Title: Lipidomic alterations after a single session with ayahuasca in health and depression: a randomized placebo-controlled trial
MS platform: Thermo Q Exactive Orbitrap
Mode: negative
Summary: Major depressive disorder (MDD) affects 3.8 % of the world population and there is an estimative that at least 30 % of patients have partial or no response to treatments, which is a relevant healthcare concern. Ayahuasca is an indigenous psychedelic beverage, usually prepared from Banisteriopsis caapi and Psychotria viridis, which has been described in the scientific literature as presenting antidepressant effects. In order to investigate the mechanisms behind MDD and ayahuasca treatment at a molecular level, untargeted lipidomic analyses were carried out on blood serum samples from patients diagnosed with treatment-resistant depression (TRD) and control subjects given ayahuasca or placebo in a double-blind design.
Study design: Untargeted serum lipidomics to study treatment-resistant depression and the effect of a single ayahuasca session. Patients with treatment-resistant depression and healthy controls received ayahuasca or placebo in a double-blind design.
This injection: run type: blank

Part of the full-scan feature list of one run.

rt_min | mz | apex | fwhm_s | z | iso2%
11.32 | 173.9575 | 2.6e5 | 6 | - | -
11.32 | 267.1238 | 2.4e5 | 5 | - | -
11.32 | 425.3275 | 2.2e5 | 7 | - | -
11.34 | 843.8542 | 4.3e5 | 9 | - | -
11.34 | 980.6047 | 4.1e5 | 13 | - | -
11.34 | 469.0295 | 3.8e5 | 47 | - | -
11.34 | 377.1821 | 2.2e5 | 4 | - | -
11.35 | 717.5899 | 4.1e5 | 17 | - | -
11.35 | 806.6189 | 4.1e5 | 27 | - | -
11.35 | 144.1111 | 2.7e5 | 26 | - | -
11.35 | 591.5726 | 2.2e5 | 7 | - | -
11.35 | 299.2230 | 2.0e5 | 4 | - | -
11.37 | 447.2715 | 2.6e5 | 4 | - | -
11.37 | 126.9050 | 2.3e5 | 6 | - | -
11.37 | 282.2523 | 2.3e5 | 7 | - | -
11.37 | 141.0616 | 2.1e5 | 11 | - | -
11.37 | 296.0655 | 2.1e5 | 5 | - | -
11.37 | 217.0893 | 1.8e5 | 5 | - | -
11.38 | 521.5302 | 3.1e5 | 11 | - | -
11.38 | 477.3247 | 3.1e5 | 5 | - | -
11.38 | 627.0183 | 2.4e5 | 23 | - | -
11.38 | 320.1099 | 2.4e5 | 7 | - | -
11.38 | 287.0447 | 2.3e5 | 9 | - | -
11.39 | 457.2809 | 3.2e5 | 24 | - | -
11.39 | 549.5250 | 2.6e5 | 4 | - | -
11.39 | 283.2281 | 2.3e5 | 8 | - | -
11.39 | 509.3523 | 2.3e5 | 7 | - | -
11.39 | 141.0533 | 2.2e5 | 12 | - | -
11.40 | 355.0107 | 2.4e5 | 9 | - | -
11.40 | 519.1494 | 2.3e5 | 14 | - | -
11.41 | 358.9620 | 3.5e5 | 56 | - | -
11.41 | 357.1558 | 2.9e5 | 8 | - | -
11.41 | 199.0529 | 2.8e5 | 23 | - | -
11.41 | 355.2856 | 2.7e5 | 4 | - | -
11.41 | 197.9304 | 2.1e5 | 7 | - | -
11.41 | 140.9726 | 2.1e5 | 19 | - | -
11.43 | 465.9867 | 3.0e5 | 10 | - | -
11.43 | 885.9004 | 2.8e5 | 8 | - | -
11.43 | 501.2711 | 2.4e5 | 6 | - | -
11.43 | 357.2283 | 2.3e5 | 13 | - | -
11.43 | 255.0880 | 2.1e5 | 4 | - | -
11.43 | 151.0764 | 1.7e5 | 8 | - | -
11.44 | 141.0112 | 3.8e5 | 10 | - | -
11.44 | 253.1434 | 2.8e5 | 17 | - | -
11.44 | 517.3015 | 2.7e5 | 13 | - | -
11.44 | 245.1395 | 2.5e5 | 10 | - | -
11.44 | 340.2939 | 2.3e5 | 6 | - | -
11.44 | 469.1578 | 2.2e5 | 10 | - | -
11.44 | 125.0972 | 2.2e5 | 9 | - | -
11.45 | 217.0136 | 4.6e5 | 4 | - | -
11.45 | 443.2286 | 1.8e5 | 3 | - | -
11.46 | 351.1218 | 3.2e5 | 11 | - | -
11.46 | 457.9995 | 2.3e5 | 14 | - | -
11.46 | 301.0107 | 2.3e5 | 10 | - | -
11.47 | 195.1029 | 2.8e5 | 13 | - | -
11.47 | 264.1606 | 2.0e5 | 4 | - | -
11.49 | 217.0130 | 4.5e5 | 11 | - | -
11.49 | 514.3051 | 3.2e5 | 9 | - | -
11.49 | 549.5615 | 3.1e5 | 18 | - | -
11.49 | 327.2178 | 2.5e5 | 4 | - | -
11.49 | 305.1758 | 2.1e5 | 9 | - | -
11.49 | 215.0100 | 1.9e5 | 6 | - | -
11.50 | 381.1688 | 2.2e5 | 4 | - | -
11.50 | 311.1268 | 2.0e5 | 6 | - | -
11.51 | 253.1075 | 2.9e5 | 30 | - | -
11.51 | 178.1238 | 2.4e5 | 16 | - | -
11.51 | 373.1508 | 2.2e5 | 6 | - | -
11.51 | 387.2392 | 2.2e5 | 6 | - | -
11.52 | 621.0015 | 3.2e5 | 42 | - | -
11.52 | 427.2344 | 2.8e5 | 6 | - | -
11.52 | 178.9783 | 2.7e5 | 7 | - | -
11.52 | 131.0714 | 2.2e5 | 4 | - | -
11.52 | 343.1401 | 2.0e5 | 6 | - | -
11.52 | 197.0536 | 1.8e5 | 8 | - | -
11.53 | 847.6526 | 3.5e5 | 18 | 1 | -
11.53 | 171.0664 | 3.3e5 | 17 | - | -
11.53 | 561.3269 | 2.6e5 | 13 | - | -
11.53 | 441.0179 | 2.4e5 | 6 | - | -
11.53 | 101.0608 | 2.3e5 | 9 | - | -
11.54 | 297.1347 | 3.0e5 | 8 | - | -
11.54 | 531.3173 | 2.7e5 | 5 | - | -
11.54 | 537.4885 | 2.5e5 | 7 | - | -
11.54 | 491.2489 | 2.4e5 | 4 | - | -
11.54 | 431.1922 | 2.3e5 | 14 | - | -
11.54 | 383.3168 | 2.0e5 | 6 | - | -
11.54 | 225.9946 | 2.0e5 | 11 | - | -
11.56 | 350.9478 | 3.6e5 | 65 | - | -
11.56 | 137.0608 | 2.8e5 | 36 | - | -
11.56 | 150.0019 | 2.7e5 | 19 | - | -
11.56 | 351.2520 | 2.7e5 | 28 | - | -
11.56 | 224.0234 | 2.6e5 | 8 | - | -
11.56 | 108.9965 | 2.5e5 | 7 | - | -
11.56 | 397.1620 | 2.5e5 | 9 | - | -
11.57 | 475.1747 | 2.7e5 | 15 | - | -
11.57 | 110.9758 | 2.4e5 | 7 | - | -
11.57 | 217.0886 | 1.9e5 | 11 | - | -
11.58 | 745.7805 | 4.5e5 | 7 | - | -
11.58 | 643.5549 | 4.2e5 | 46 | - | -
11.58 | 280.9789 | 4.1e5 | 72 | - | -
11.58 | 383.1439 | 3.3e5 | 8 | - | -
11.58 | 202.0295 | 3.1e5 | 8 | - | -
11.58 | 194.9887 | 2.8e5 | 26 | - | -
11.58 | 247.1188 | 2.8e5 | 6 | - | -
11.59 | 170.9113 | 2.6e5 | 28 | - | -
11.59 | 267.1239 | 2.2e5 | 6 | - | -
11.59 | 465.9865 | 2.0e5 | 9 | - | -
11.60 | 411.1792 | 2.8e5 | 18 | - | -
11.60 | 367.1528 | 2.8e5 | 7 | - | -
11.60 | 517.2650 | 2.5e5 | 6 | - | -
11.60 | 233.1030 | 2.3e5 | 10 | - | -
11.60 | 149.0607 | 2.2e5 | 13 | - | -
11.62 | 276.9588 | 3.8e5 | 40 | - | -
11.62 | 135.0452 | 3.4e5 | 49 | - | -
11.62 | 501.2704 | 2.3e5 | 7 | - | -
11.62 | 495.2249 | 2.0e5 | 5 | - | -
11.63 | 759.7958 | 3.4e5 | 7 | - | -
11.63 | 255.0877 | 2.6e5 | 6 | - | -
11.63 | 407.2833 | 2.2e5 | 8 | - | -
11.63 | 577.5926 | 2.1e5 | 6 | - | -
11.63 | 469.1574 | 2.1e5 | 5 | - | -
11.63 | 483.1733 | 2.0e5 | 13 | - | -
11.64 | 202.9969 | 2.9e5 | 27 | - | -
11.64 | 337.1424 | 2.3e5 | 4 | - | -
11.64 | 343.2490 | 2.1e5 | 12 | - | -
11.65 | 321.1112 | 2.7e5 | 10 | - | -
11.65 | 450.1984 | 2.2e5 | 9 | - | -
11.66 | 217.0139 | 4.5e5 | 16 | - | -
11.66 | 173.0819 | 4.0e5 | 142 | - | -
11.66 | 313.1295 | 3.9e5 | 76 | - | -
11.66 | 281.1747 | 2.9e5 | 9 | - | -
11.66 | 159.1027 | 2.6e5 | 28 | - | -
11.66 | 187.0099 | 2.6e5 | 16 | - | -
11.66 | 283.1185 | 2.5e5 | 16 | - | -
11.67 | 319.1763 | 4.0e5 | 68 | - | -
11.67 | 787.8272 | 3.7e5 | 6 | - | -
11.67 | 307.0955 | 3.4e5 | 18 | - | -
11.67 | 391.1976 | 3.3e5 | 54 | - | -
11.67 | 801.8430 | 3.2e5 | 7 | - | -
11.67 | 489.1908 | 3.2e5 | 27 | - | -
11.67 | 327.2177 | 3.0e5 | 6 | - | -
11.67 | 523.2563 | 3.0e5 | 26 | - | -
11.67 | 283.2282 | 2.9e5 | 75 | - | -
11.67 | 520.9707 | 2.6e5 | 21 | - | -
11.67 | 313.1749 | 2.6e5 | 28 | - | -
11.67 | 340.2938 | 2.5e5 | 13 | - | -
11.67 | 515.3225 | 2.4e5 | 11 | - | -
11.67 | 126.9051 | 2.1e5 | 28 | - | -
11.67 | 605.6237 | 2.1e5 | 6 | - | -
11.67 | 689.5572 | 2.0e5 | 4 | - | -
11.69 | 216.9924 | 4.0e5 | 46 | - | -
11.69 | 309.1736 | 3.8e5 | 52 | - | -
11.69 | 413.3271 | 2.6e5 | 8 | - | -
11.69 | 365.2363 | 2.6e5 | 8 | - | -
11.69 | 419.2400 | 2.3e5 | 15 | - | -
11.69 | 243.0875 | 2.2e5 | 5 | - | -
11.70 | 214.1532 | 3.4e5 | 91 | - | -
11.70 | 211.0977 | 3.1e5 | 32 | - | -
11.70 | 485.3088 | 2.8e5 | 26 | - | -
11.70 | 371.2803 | 2.3e5 | 21 | - | -
11.70 | 494.2243 | 2.2e5 | 16 | - | -
11.70 | 193.9620 | 2.0e5 | 5 | - | -
11.70 | 353.1731 | 1.6e5 | 6 | - | -
11.71 | 401.1815 | 3.8e5 | 89 | - | -
11.71 | 341.1603 | 2.9e5 | 33 | - | -
11.71 | 447.2710 | 2.9e5 | 20 | - | -
11.71 | 369.1916 | 2.5e5 | 30 | - | -
11.71 | 313.2021 | 2.4e5 | 13 | - | -
11.71 | 443.0451 | 2.0e5 | 4 | - | -
11.71 | 180.0667 | 1.9e5 | 8 | - | -
11.72 | 315.1811 | 4.7e5 | 103 | - | -
11.72 | 469.1578 | 2.6e5 | 27 | - | -
11.72 | 341.3061 | 2.5e5 | 4 | - | -
11.72 | 291.1453 | 2.2e5 | 8 | - | -
11.73 | 501.3072 | 2.9e5 | 11 | - | -
11.73 | 341.1371 | 2.7e5 | 21 | - | -
11.75 | 285.1345 | 4.4e5 | 111 | - | -
11.75 | 144.1111 | 2.9e5 | 11 | - | -
11.75 | 432.9506 | 2.3e5 | 4 | - | -
11.76 | 517.3014 | 3.4e5 | 34 | - | -
11.76 | 353.3062 | 3.3e5 | 19 | - | -
11.76 | 383.1432 | 2.9e5 | 4 | - | -
11.76 | 545.2966 | 1.8e5 | 7 | - | -
11.77 | 483.1735 | 2.4e5 | 11 | - | -
11.77 | 169.0506 | 2.3e5 | 5 | - | -
11.77 | 186.0311 | 2.1e5 | 4 | - | -
11.78 | 327.1450 | 3.8e5 | 82 | - | -
11.78 | 125.9948 | 3.2e5 | 103 | - | -
11.78 | 125.0972 | 3.0e5 | 9 | - | -
11.78 | 167.9317 | 2.6e5 | 6 | - | -
11.78 | 627.0181 | 2.3e5 | 10 | - | -
11.78 | 355.2128 | 2.0e5 | 6 | - | -
11.78 | 436.1827 | 2.0e5 | 6 | - | -
11.78 | 514.3048 | 2.0e5 | 9 | - | -
11.79 | 461.2394 | 4.6e5 | 48 | - | -
11.79 | 303.1814 | 4.2e5 | 71 | - | -
11.79 | 228.0408 | 2.9e5 | 11 | - | -
11.79 | 275.1138 | 2.9e5 | 6 | - | -
11.79 | 491.2486 | 2.7e5 | 10 | - | -
11.80 | 217.0139 | 4.7e5 | 11 | - | -
11.80 | 141.0227 | 3.7e5 | 13 | - | -
